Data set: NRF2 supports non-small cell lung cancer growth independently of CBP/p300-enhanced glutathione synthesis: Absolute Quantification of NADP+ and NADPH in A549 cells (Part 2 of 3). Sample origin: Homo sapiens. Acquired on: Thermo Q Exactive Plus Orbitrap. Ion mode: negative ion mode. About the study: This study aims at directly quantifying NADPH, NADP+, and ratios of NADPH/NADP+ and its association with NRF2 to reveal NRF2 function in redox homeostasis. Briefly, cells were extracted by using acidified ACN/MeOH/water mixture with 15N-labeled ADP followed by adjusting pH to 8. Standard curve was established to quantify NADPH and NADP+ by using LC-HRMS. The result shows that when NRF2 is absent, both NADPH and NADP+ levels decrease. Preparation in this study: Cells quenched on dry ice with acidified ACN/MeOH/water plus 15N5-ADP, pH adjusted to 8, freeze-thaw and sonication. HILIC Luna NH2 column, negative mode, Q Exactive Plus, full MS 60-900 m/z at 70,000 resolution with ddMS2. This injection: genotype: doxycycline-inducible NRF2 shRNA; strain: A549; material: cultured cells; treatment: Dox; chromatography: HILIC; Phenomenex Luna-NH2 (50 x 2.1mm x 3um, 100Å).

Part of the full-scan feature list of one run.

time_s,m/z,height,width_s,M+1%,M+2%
141,486.974,6.2e4,34,-,-
142,94.981,1.1e6,2,-,-
142,78.959,3.5e5,6,-,-
142,155.947,1.3e6,3,-,-
142,98.972,1.1e5,21,-,-
142,78.966,8.4e4,32,-,-
142,172.952,6.2e4,4,-,-
143,96.977,4.2e5,58,-,-
143,154.028,4.4e5,6,-,-
143,141.029,5.8e4,8,-,-
144,94.981,1.2e6,3,-,-
146,141.012,3.5e5,16,-,-
146,172.082,1.8e5,14,-,-
146,154.942,9.6e4,7,-,-
147,76.970,3.8e5,7,-,-
148,142.021,1.9e6,1,-,-
148,217.024,5.8e4,25,-,-
148,172.950,7.1e4,13,-,-
150,76.970,3.5e5,2,-,-
150,172.081,1.5e5,8,-,-
150,155.947,1.5e6,7,-,-
150,172.951,8.0e4,8,-,-
151,82.954,1.9e6,1,-,-
151,99.007,3.1e5,64,-,-
151,132.982,7.3e5,6,-,-
152,82.954,1.8e6,5,-,-
152,84.952,6.7e5,5,-,-
152,156.057,1.9e6,1,-,-
153,172.951,9.1e4,9,-,-
154,156.057,1.9e6,3,-,-
154,155.002,3.2e5,6,-,-
154,61.021,6.6e4,3,-,-
156,175.043,1.9e6,7,-,-
156,155.947,1.7e6,6,-,-
156,172.081,1.3e5,9,-,-
156,485.313,1.2e5,46,-,-
157,82.954,1.8e6,3,-,-
157,235.953,1.0e5,84,-,-
157,132.982,6.2e5,11,-,-
158,172.082,1.2e5,7,-,-
159,407.281,1.5e5,51,-,-
159,697.477,6.5e4,7,46,-
160,172.081,1.3e5,4,-,-
160,216.986,7.4e4,15,-,-
160,234.983,7.3e4,43,-,-
161,175.043,1.9e6,3,-,-
161,156.057,1.7e6,2,-,-
161,76.970,3.6e5,8,-,-
161,328.985,6.6e4,42,-,-
161,644.963,5.9e4,19,-,-
162,156.991,9.2e5,16,-,-
163,155.947,1.8e6,4,-,-
163,156.057,1.6e6,4,-,-
163,154.942,1.2e5,7,-,-
163,253.021,1.2e5,63,-,-
163,172.082,1.1e5,7,-,-
164,172.081,1.2e5,9,-,-
164,172.951,9.1e4,12,-,-
165,83.025,2.7e5,9,-,-
166,568.978,5.9e4,30,-,-
166,61.021,8.8e4,5,-,-
166,157.944,7.2e4,46,-,-
167,156.057,1.6e6,4,-,-
167,82.954,1.5e6,3,-,-
167,173.958,1.1e6,51,-,-
167,132.982,5.4e5,3,-,-
167,76.970,3.3e5,3,-,-
167,145.051,1.4e5,4,-,-
167,545.017,1.2e5,43,-,-
167,172.951,8.9e4,11,-,-
167,133.015,3.9e5,3,7,-
168,117.020,5.1e5,6,-,-
168,71.014,3.5e5,4,-,-
170,175.043,1.7e6,1,-,-
170,82.954,1.4e6,2,-,-
170,94.981,1.2e6,10,-,-
170,189.052,1.3e5,5,-,-
170,60.017,2.0e6,1,-,-
170,133.015,4.1e5,4,-,-
170,526.351,2.9e5,7,33,10
170,154.941,1.2e5,11,-,-
170,512.333,9.2e4,7,-,-
170,203.068,6.4e4,6,-,-
171,172.951,8.8e4,7,-,-
171,82.954,1.3e6,5,-,-
171,155.002,3.1e5,1,-,-
171,154.942,1.2e5,4,-,-
172,84.952,4.7e5,2,-,-
172,76.970,3.4e5,3,-,-
172,155.947,1.8e6,9,-,-
173,132.982,4.9e5,6,-,-
173,84.952,4.5e5,4,-,-
173,94.981,1.1e6,4,-,-
173,141.024,2.0e5,3,-,-
173,141.026,1.0e5,2,-,-
174,175.043,1.8e6,5,-,-
174,76.970,3.7e5,12,-,-
174,129.020,3.3e5,7,-,-
175,345.016,6.4e4,50,-,-
176,172.952,8.6e4,4,-,-
